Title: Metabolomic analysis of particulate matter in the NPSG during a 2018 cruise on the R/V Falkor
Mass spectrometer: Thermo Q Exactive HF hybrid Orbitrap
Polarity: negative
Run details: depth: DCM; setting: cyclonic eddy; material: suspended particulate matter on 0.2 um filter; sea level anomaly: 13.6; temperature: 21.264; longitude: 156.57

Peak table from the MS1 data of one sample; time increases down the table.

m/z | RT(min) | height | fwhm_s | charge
347.171 | 10.38 | 8.2e4 | 8 | -
128.034 | 10.40 | 7.2e4 | 6 | -
146.045 | 10.41 | 8.8e4 | 4 | -
247.082 | 10.41 | 7.5e4 | 9 | -
256.947 | 10.43 | 1.2e5 | 42 | -
233.067 | 10.43 | 1.2e5 | 6 | -
157.086 | 10.43 | 7.9e4 | 13 | -
227.346 | 10.44 | 1.5e5 | 6 | -
275.114 | 10.44 | 1.2e5 | 11 | -
213.149 | 10.46 | 1.7e5 | 26 | -
94.913 | 10.46 | 1.1e5 | 6 | -
114.019 | 10.46 | 9.8e4 | 13 | -
161.081 | 10.47 | 2.6e5 | 113 | -
173.045 | 10.49 | 6.3e5 | 118 | -
201.113 | 10.49 | 1.2e5 | 13 | -
333.156 | 10.49 | 1.0e5 | 6 | -
103.039 | 10.49 | 8.6e4 | 29 | -
87.044 | 10.50 | 2.9e5 | 124 | -
227.342 | 10.50 | 1.9e5 | 48 | -
93.008 | 10.50 | 9.4e4 | 4 | -
237.125 | 10.50 | 8.5e4 | 10 | -
80.964 | 10.52 | 3.6e5 | 28 | -
120.056 | 10.52 | 3.3e5 | 5 | -
171.067 | 10.52 | 2.4e5 | 14 | -
186.078 | 10.52 | 2.3e5 | 6 | -
107.024 | 10.52 | 1.8e5 | 17 | -
89.023 | 10.52 | 1.4e5 | 37 | -
160.051 | 10.52 | 1.0e5 | 4 | -
213.073 | 10.52 | 9.5e4 | 10 | -
146.072 | 10.52 | 8.7e4 | 9 | -
118.040 | 10.53 | 3.4e5 | 4 | -
121.051 | 10.53 | 2.9e5 | 6 | -
157.051 | 10.53 | 2.4e5 | 5 | -
180.958 | 10.53 | 1.1e5 | 24 | -
61.036 | 10.55 | 2.0e5 | 101 | -
221.067 | 10.55 | 1.8e5 | 38 | -
180.030 | 10.55 | 1.0e5 | 13 | -
60.967 | 10.56 | 5.9e5 | 8 | -
111.044 | 10.56 | 8.6e4 | 6 | -
172.957 | 10.58 | 3.6e5 | 76 | -
61.009 | 10.58 | 1.9e5 | 34 | -
61.018 | 10.58 | 1.9e5 | 8 | -
84.008 | 10.58 | 1.7e5 | 55 | -
101.034 | 10.58 | 1.5e5 | 9 | -
97.065 | 10.58 | 1.5e5 | 84 | -
80.011 | 10.58 | 1.2e5 | 6 | -
198.956 | 10.58 | 1.0e5 | 11 | -
256.237 | 10.58 | 8.5e4 | 6 | -
208.934 | 10.58 | 8.4e4 | 17 | -
219.175 | 10.59 | 3.8e5 | 173 | -
233.067 | 10.59 | 7.7e4 | 6 | -
101.060 | 10.63 | 2.4e5 | 47 | -
560.876 | 10.63 | 9.1e4 | 8 | -
249.098 | 10.63 | 7.5e4 | 8 | -
60.869 | 10.64 | 4.4e5 | 6 | -
83.049 | 10.64 | 1.2e5 | 17 | -
333.156 | 10.64 | 9.6e4 | 6 | -
275.114 | 10.64 | 7.7e4 | 6 | -
163.062 | 10.66 | 2.4e5 | 7 | -
186.078 | 10.66 | 1.2e5 | 6 | -
61.027 | 10.67 | 2.9e5 | 33 | -
245.103 | 10.67 | 1.2e5 | 31 | -
136.076 | 10.69 | 1.2e5 | 22 | -
80.011 | 10.69 | 8.1e4 | 6 | -
133.984 | 10.70 | 2.9e5 | 197 | -
60.974 | 10.70 | 1.6e5 | 31 | -
351.041 | 10.72 | 6.7e5 | 31 | 1
335.172 | 10.73 | 8.3e4 | 6 | -
155.071 | 10.75 | 9.9e4 | 6 | -
284.268 | 10.75 | 9.4e4 | 11 | -
61.017 | 10.76 | 5.9e5 | 10 | -
60.967 | 10.76 | 2.6e5 | 7 | -
99.019 | 10.76 | 1.1e5 | 7 | -
263.114 | 10.76 | 1.0e5 | 26 | -
99.044 | 10.78 | 2.6e5 | 48 | -
199.170 | 10.78 | 2.5e5 | 211 | -
156.942 | 10.78 | 1.4e5 | 6 | -
128.034 | 10.79 | 2.3e5 | 20 | -
256.947 | 10.79 | 1.4e5 | 24 | -
217.072 | 10.79 | 8.8e4 | 13 | -
95.024 | 10.81 | 1.6e5 | 11 | -
177.077 | 10.81 | 1.6e5 | 58 | -
133.051 | 10.81 | 1.5e5 | 6 | -
138.066 | 10.81 | 1.3e5 | 5 | -
124.051 | 10.82 | 1.3e5 | 13 | -
168.005 | 10.82 | 1.0e5 | 14 | -
186.025 | 10.84 | 2.1e5 | 10 | -
129.091 | 10.84 | 1.5e5 | 79 | -
60.974 | 10.84 | 1.4e5 | 15 | -
157.015 | 10.84 | 1.3e5 | 34 | -
171.102 | 10.84 | 1.1e5 | 10 | -
238.949 | 10.84 | 8.7e4 | 15 | -
102.055 | 10.85 | 1.9e5 | 17 | -
189.040 | 10.87 | 2.7e5 | 86 | -
198.955 | 10.87 | 8.8e4 | 38 | -
185.154 | 10.87 | 7.8e4 | 8 | -
101.023 | 10.89 | 1.6e5 | 115 | -
87.019 | 10.89 | 1.1e5 | 5 | -
256.236 | 10.89 | 6.8e4 | 5 | -
92.024 | 10.90 | 6.0e5 | 6 | -
82.029 | 10.90 | 5.9e5 | 6 | -
136.051 | 10.90 | 4.3e5 | 6 | -
82.040 | 10.90 | 3.3e5 | 5 | -
123.055 | 10.90 | 3.1e5 | 18 | -
134.035 | 10.90 | 2.9e5 | 6 | -
111.055 | 10.90 | 2.9e5 | 9 | -
110.035 | 10.90 | 2.6e5 | 6 | -
107.024 | 10.90 | 2.1e5 | 4 | -
147.067 | 10.90 | 1.4e5 | 6 | -
134.960 | 10.92 | 2.1e5 | 88 | -
103.998 | 10.92 | 1.4e5 | 46 | -
187.097 | 10.92 | 1.2e5 | 55 | -
61.009 | 10.93 | 1.4e5 | 23 | -
153.018 | 10.95 | 1.3e5 | 31 | -
235.119 | 10.95 | 9.1e4 | 12 | -
103.039 | 10.95 | 8.2e4 | 9 | -
317.055 | 10.95 | 7.4e4 | 6 | -
277.130 | 10.96 | 2.4e5 | 95 | -
389.127 | 10.96 | 1.2e5 | 9 | -
375.132 | 10.96 | 1.1e5 | 7 | -
157.086 | 10.96 | 6.4e4 | 6 | -
180.030 | 10.98 | 7.9e4 | 14 | -
352.147 | 10.99 | 3.4e5 | 10 | -
375.119 | 10.99 | 1.6e5 | 15 | -
237.124 | 10.99 | 1.1e5 | 15 | -
60.870 | 11.03 | 5.7e5 | 11 | -
191.056 | 11.03 | 4.4e5 | 89 | -
83.049 | 11.03 | 1.4e5 | 17 | -
355.154 | 11.03 | 9.4e4 | 8 | -
101.035 | 11.04 | 1.5e5 | 6 | -
171.067 | 11.07 | 2.9e5 | 15 | -
122.035 | 11.07 | 2.3e5 | 7 | -
162.067 | 11.07 | 1.5e5 | 15 | -
111.055 | 11.07 | 1.2e5 | 5 | -
256.947 | 11.07 | 1.1e5 | 7 | -
146.071 | 11.07 | 9.6e4 | 9 | -
201.113 | 11.07 | 9.2e4 | 10 | -
195.030 | 11.09 | 8.6e4 | 19 | -
238.949 | 11.09 | 8.5e4 | 7 | -
249.977 | 11.10 | 4.8e5 | 206 | -
273.098 | 11.10 | 1.0e5 | 16 | -
333.156 | 11.12 | 1.1e5 | 25 | -
60.957 | 11.13 | 3.2e5 | 13 | -
132.029 | 11.13 | 2.2e5 | 16 | -
273.135 | 11.13 | 1.5e5 | 60 | -
148.032 | 11.13 | 1.0e5 | 14 | -
155.071 | 11.13 | 9.1e4 | 15 | -
61.010 | 11.15 | 2.0e5 | 26 | -
131.034 | 11.16 | 5.0e5 | 31 | -
156.942 | 11.16 | 1.0e5 | 17 | -
103.003 | 11.18 | 4.1e5 | 21 | -
74.024 | 11.18 | 9.9e4 | 14 | -
171.102 | 11.18 | 9.2e4 | 12 | -
118.040 | 11.20 | 4.0e5 | 5 | -
148.051 | 11.20 | 3.8e5 | 20 | -
120.056 | 11.20 | 3.8e5 | 8 | -
134.035 | 11.20 | 3.5e5 | 15 | -
157.051 | 11.20 | 3.1e5 | 19 | -
124.051 | 11.20 | 2.0e5 | 7 | -
155.999 | 11.20 | 1.1e5 | 21 | -
217.072 | 11.20 | 1.1e5 | 12 | -
152.035 | 11.20 | 7.6e4 | 8 | -
259.119 | 11.21 | 2.3e5 | 13 | -
113.060 | 11.21 | 1.2e5 | 28 | -
64.000 | 11.24 | 1.1e5 | 10 | -
146.024 | 11.24 | 1.1e5 | 6 | -
185.154 | 11.24 | 1.1e5 | 8 | -
237.124 | 11.26 | 9.1e4 | 9 | -
127.039 | 11.27 | 2.5e5 | 18 | -
245.103 | 11.27 | 7.3e4 | 7 | -
196.025 | 11.29 | 1.9e5 | 47 | -
89.023 | 11.29 | 1.2e5 | 22 | -
102.988 | 11.29 | 1.1e5 | 37 | -
168.005 | 11.29 | 9.2e4 | 17 | -
80.011 | 11.30 | 1.1e5 | 11 | -
60.869 | 11.32 | 5.4e5 | 12 | -
227.341 | 11.32 | 1.5e5 | 23 | -
273.135 | 11.32 | 1.3e5 | 21 | -
145.051 | 11.33 | 5.2e5 | 8 | -
187.097 | 11.33 | 1.4e5 | 10 | -
146.071 | 11.33 | 1.1e5 | 13 | -
117.055 | 11.33 | 7.8e4 | 6 | -
65.013 | 11.35 | 4.2e5 | 10 | -
130.040 | 11.35 | 3.3e5 | 21 | -
107.024 | 11.35 | 2.0e5 | 11 | -
124.051 | 11.35 | 1.9e5 | 12 | -
92.024 | 11.37 | 4.0e5 | 8 | -
122.035 | 11.37 | 3.5e5 | 6 | -
66.009 | 11.37 | 2.7e5 | 9 | -
95.024 | 11.37 | 2.4e5 | 12 | -
108.019 | 11.37 | 2.2e5 | 8 | -
65.997 | 11.37 | 2.1e5 | 8 | -
110.035 | 11.37 | 1.8e5 | 8 | -
111.055 | 11.37 | 1.6e5 | 15 | -
147.067 | 11.37 | 1.1e5 | 8 | -
99.019 | 11.37 | 1.0e5 | 8 | -
94.913 | 11.37 | 9.8e4 | 6 | -
60.967 | 11.40 | 4.9e5 | 10 | -
60.870 | 11.41 | 5.2e5 | 9 | -
138.066 | 11.41 | 1.1e5 | 8 | -
238.949 | 11.43 | 1.4e5 | 25 | -
171.138 | 11.43 | 1.4e5 | 7 | -
157.015 | 11.43 | 1.0e5 | 17 | -
80.011 | 11.43 | 9.2e4 | 6 | -
227.345 | 11.44 | 1.9e5 | 72 | -
187.097 | 11.44 | 9.1e4 | 7 | -
60.980 | 11.46 | 1.6e5 | 6 | -
101.035 | 11.46 | 1.3e5 | 15 | -
171.102 | 11.46 | 9.2e4 | 8 | -
92.959 | 11.47 | 1.0e5 | 13 | -
73.028 | 11.49 | 3.6e5 | 136 | -
317.161 | 11.49 | 7.0e4 | 8 | -
206.952 | 11.50 | 1.9e5 | 9 | -
156.000 | 11.50 | 1.3e5 | 7 | -
129.091 | 11.52 | 1.6e5 | 20 | -
177.040 | 11.53 | 2.6e5 | 49 | -
60.977 | 11.55 | 1.2e5 | 7 | -
155.071 | 11.55 | 1.2e5 | 16 | -
100.039 | 11.55 | 8.6e4 | 13 | -
149.994 | 11.57 | 1.4e5 | 81 | -
74.024 | 11.57 | 1.2e5 | 18 | -
114.019 | 11.57 | 1.2e5 | 12 | -
154.947 | 11.57 | 1.1e5 | 6 | -
138.019 | 11.57 | 1.0e5 | 10 | -
60.967 | 11.58 | 6.1e5 | 8 | -
77.053 | 11.58 | 2.1e5 | 13 | -
61.017 | 11.60 | 6.5e5 | 7 | -
186.078 | 11.60 | 8.7e4 | 5 | -
89.023 | 11.61 | 9.3e4 | 15 | -
61.009 | 11.63 | 1.2e5 | 11 | -
60.957 | 11.64 | 3.3e5 | 25 | -
171.015 | 11.64 | 2.8e5 | 12 | -
227.341 | 11.64 | 1.6e5 | 18 | -
107.024 | 11.64 | 1.1e5 | 5 | -
203.056 | 11.64 | 6.2e4 | 6 | -
60.869 | 11.66 | 5.6e5 | 3 | -
103.039 | 11.67 | 1.4e5 | 52 | -
64.000 | 11.67 | 1.2e5 | 15 | -
61.027 | 11.69 | 2.7e5 | 48 | -
173.009 | 11.69 | 2.3e5 | 46 | -
61.005 | 11.69 | 1.7e5 | 25 | -
187.097 | 11.69 | 1.1e5 | 8 | -
135.944 | 11.70 | 9.4e4 | 13 | -
156.942 | 11.72 | 1.5e5 | 6 | -
171.102 | 11.72 | 1.0e5 | 9 | -
61.998 | 11.73 | 1.8e5 | 12 | -
217.108 | 11.73 | 9.8e4 | 6 | -
136.051 | 11.75 | 4.3e5 | 6 | -
105.045 | 11.75 | 3.7e5 | 12 | -
163.062 | 11.75 | 3.4e5 | 12 | -
171.067 | 11.75 | 3.4e5 | 6 | -
90.009 | 11.75 | 1.9e5 | 7 | -
108.019 | 11.75 | 1.8e5 | 10 | -
147.067 | 11.75 | 1.7e5 | 9 | -
173.082 | 11.75 | 1.7e5 | 19 | -
99.019 | 11.75 | 1.5e5 | 11 | -
273.135 | 11.75 | 1.1e5 | 8 | -
272.924 | 11.75 | 1.0e5 | 7 | -
190.073 | 11.75 | 9.4e4 | 6 | -
100.039 | 11.75 | 8.2e4 | 5 | -
138.066 | 11.77 | 1.4e5 | 17 | -
61.017 | 11.78 | 4.3e5 | 21 | -
186.078 | 11.78 | 2.6e5 | 11 | -
84.008 | 11.78 | 1.2e5 | 44 | -
245.103 | 11.78 | 9.8e4 | 18 | -
229.108 | 11.78 | 7.7e4 | 16 | -
145.051 | 11.80 | 6.3e5 | 6 | -
65.013 | 11.80 | 5.0e5 | 7 | -
68.013 | 11.80 | 4.9e5 | 6 | -
92.024 | 11.80 | 4.8e5 | 11 | -
82.029 | 11.80 | 4.2e5 | 9 | -
134.035 | 11.80 | 3.8e5 | 11 | -
122.035 | 11.80 | 3.8e5 | 10 | -
130.040 | 11.80 | 3.5e5 | 12 | -
82.040 | 11.80 | 2.9e5 | 10 | -
133.051 | 11.80 | 2.8e5 | 12 | -
65.997 | 11.80 | 2.6e5 | 11 | -
107.024 | 11.80 | 2.5e5 | 8 | -
157.051 | 11.80 | 2.4e5 | 13 | -
124.051 | 11.80 | 2.3e5 | 11 | -
110.035 | 11.80 | 2.3e5 | 16 | -
111.055 | 11.80 | 1.9e5 | 6 | -
111.019 | 11.80 | 1.9e5 | 13 | -
60.980 | 11.80 | 1.6e5 | 6 | -
125.035 | 11.80 | 1.5e5 | 9 | -
144.056 | 11.80 | 1.5e5 | 8 | -
97.040 | 11.80 | 1.5e5 | 10 | -
114.019 | 11.80 | 1.5e5 | 4 | -
189.077 | 11.80 | 1.5e5 | 28 | -
231.088 | 11.80 | 1.4e5 | 30 | -
137.035 | 11.80 | 1.3e5 | 8 | -
216.089 | 11.80 | 1.3e5 | 7 | -
133.040 | 11.80 | 1.2e5 | 11 | -
61.017 | 11.81 | 5.5e5 | 9 | -
94.913 | 11.81 | 1.3e5 | 10 | -
74.024 | 11.81 | 1.3e5 | 27 | -
96.911 | 11.81 | 1.2e5 | 14 | -
140.965 | 11.83 | 3.2e5 | 197 | -
155.071 | 11.83 | 8.4e4 | 12 | -
113.060 | 11.83 | 6.8e4 | 10 | -
149.994 | 11.84 | 1.0e5 | 16 | -
317.162 | 11.84 | 8.8e4 | 8 | -
60.967 | 11.86 | 5.1e5 | 8 | -
80.011 | 11.86 | 1.0e5 | 10 | -
201.113 | 11.86 | 7.6e4 | 8 | -
95.024 | 11.87 | 2.0e5 | 14 | -
171.138 | 11.87 | 1.3e5 | 43 | -
96.056 | 11.87 | 1.1e5 | 11 | -
187.097 | 11.90 | 9.2e4 | 13 | -
185.082 | 11.92 | 1.9e5 | 40 | -
284.268 | 11.92 | 1.1e5 | 8 | -
93.033 | 11.95 | 2.7e5 | 68 | -
227.342 | 11.97 | 1.7e5 | 18 | -
101.035 | 11.97 | 1.3e5 | 28 | -
243.124 | 11.97 | 1.1e5 | 23 | -
190.974 | 11.98 | 3.5e5 | 164 | -
60.975 | 11.98 | 2.0e5 | 23 | -
233.103 | 11.98 | 1.1e5 | 25 | -
61.036 | 12.01 | 2.4e5 | 72 | -
180.958 | 12.01 | 1.5e5 | 37 | -
114.019 | 12.01 | 9.1e4 | 7 | -
192.972 | 12.03 | 1.8e5 | 28 | -
97.065 | 12.03 | 1.3e5 | 20 | -
102.988 | 12.04 | 8.9e4 | 15 | -
174.974 | 12.04 | 7.1e4 | 10 | -
60.979 | 12.06 | 1.6e5 | 5 | -
60.974 | 12.06 | 1.5e5 | 24 | -
217.108 | 12.06 | 1.1e5 | 27 | -
89.023 | 12.06 | 1.1e5 | 10 | -
215.074 | 12.06 | 8.3e4 | 6 | -
156.000 | 12.09 | 8.8e4 | 27 | -
291.145 | 12.10 | 8.5e4 | 10 | -
165.019 | 12.12 | 3.4e5 | 18 | -
191.975 | 12.12 | 1.6e5 | 139 | -
60.870 | 12.13 | 5.3e5 | 8 | -
60.967 | 12.13 | 3.4e5 | 6 | -
111.055 | 12.13 | 1.8e5 | 10 | -
95.024 | 12.13 | 1.6e5 | 10 | -
124.051 | 12.13 | 1.5e5 | 6 | -
235.119 | 12.13 | 7.1e4 | 7 | -
96.911 | 12.13 | 7.0e4 | 8 | -
61.017 | 12.15 | 5.2e5 | 22 | -
98.024 | 12.15 | 1.9e5 | 30 | -
97.040 | 12.15 | 9.3e4 | 8 | -
180.958 | 12.16 | 1.6e5 | 43 | -
273.135 | 12.16 | 1.2e5 | 18 | -
80.011 | 12.20 | 1.1e5 | 17 | -
131.035 | 12.21 | 2.3e5 | 8 | -
155.071 | 12.21 | 7.6e4 | 6 | -
61.002 | 12.23 | 4.1e5 | 7 | -
149.994 | 12.23 | 1.1e5 | 15 | -
93.008 | 12.23 | 8.3e4 | 17 | -
198.956 | 12.24 | 1.4e5 | 20 | -
61.009 | 12.26 | 1.8e5 | 59 | -
186.078 | 12.26 | 1.7e5 | 32 | -
202.073 | 12.26 | 1.5e5 | 7 | -
138.066 | 12.26 | 1.5e5 | 25 | -
149.046 | 12.26 | 1.3e5 | 7 | -
189.040 | 12.26 | 8.1e4 | 4 | -
171.102 | 12.26 | 7.9e4 | 13 | -
61.027 | 12.29 | 2.6e5 | 25 | -
173.977 | 12.29 | 7.3e4 | 10 | -
333.156 | 12.30 | 9.4e4 | 11 | -
133.013 | 12.33 | 2.1e5 | 27 | -
102.988 | 12.33 | 1.0e5 | 11 | -
80.011 | 12.35 | 1.1e5 | 6 | -
148.961 | 12.37 | 3.9e5 | 109 | -
238.949 | 12.37 | 1.3e5 | 60 | -
97.065 | 12.37 | 1.1e5 | 22 | -
113.060 | 12.37 | 7.3e4 | 7 | -
145.051 | 12.38 | 5.1e5 | 6 | -
60.870 | 12.38 | 4.6e5 | 9 | -
82.029 | 12.38 | 4.4e5 | 7 | -
148.051 | 12.38 | 3.8e5 | 7 | -
116.933 | 12.38 | 1.7e5 | 52 | -
137.035 | 12.38 | 9.4e4 | 8 | -
68.013 | 12.40 | 4.5e5 | 7 | -
92.024 | 12.40 | 4.0e5 | 6 | -
136.051 | 12.40 | 3.8e5 | 6 | -
81.045 | 12.40 | 3.5e5 | 6 | -
82.040 | 12.40 | 3.0e5 | 5 | -
65.997 | 12.40 | 2.5e5 | 7 | -
107.024 | 12.40 | 2.5e5 | 9 | -
122.035 | 12.40 | 2.2e5 | 11 | -
111.055 | 12.40 | 2.1e5 | 9 | -
227.345 | 12.40 | 1.8e5 | 32 | -
60.974 | 12.40 | 1.5e5 | 10 | -
94.913 | 12.40 | 1.3e5 | 26 | -
99.019 | 12.40 | 1.2e5 | 26 | -
157.015 | 12.40 | 1.2e5 | 49 | -
291.145 | 12.40 | 8.7e4 | 13 | -
101.023 | 12.41 | 1.6e5 | 17 | -
256.947 | 12.41 | 1.5e5 | 54 | -
65.013 | 12.44 | 4.0e5 | 11 | -
121.040 | 12.44 | 1.1e5 | 14 | -
64.000 | 12.50 | 9.6e4 | 6 | -
61.011 | 12.52 | 1.3e5 | 11 | -
245.103 | 12.52 | 1.1e5 | 12 | -
171.102 | 12.53 | 9.7e4 | 29 | -
60.974 | 12.58 | 1.7e5 | 26 | -
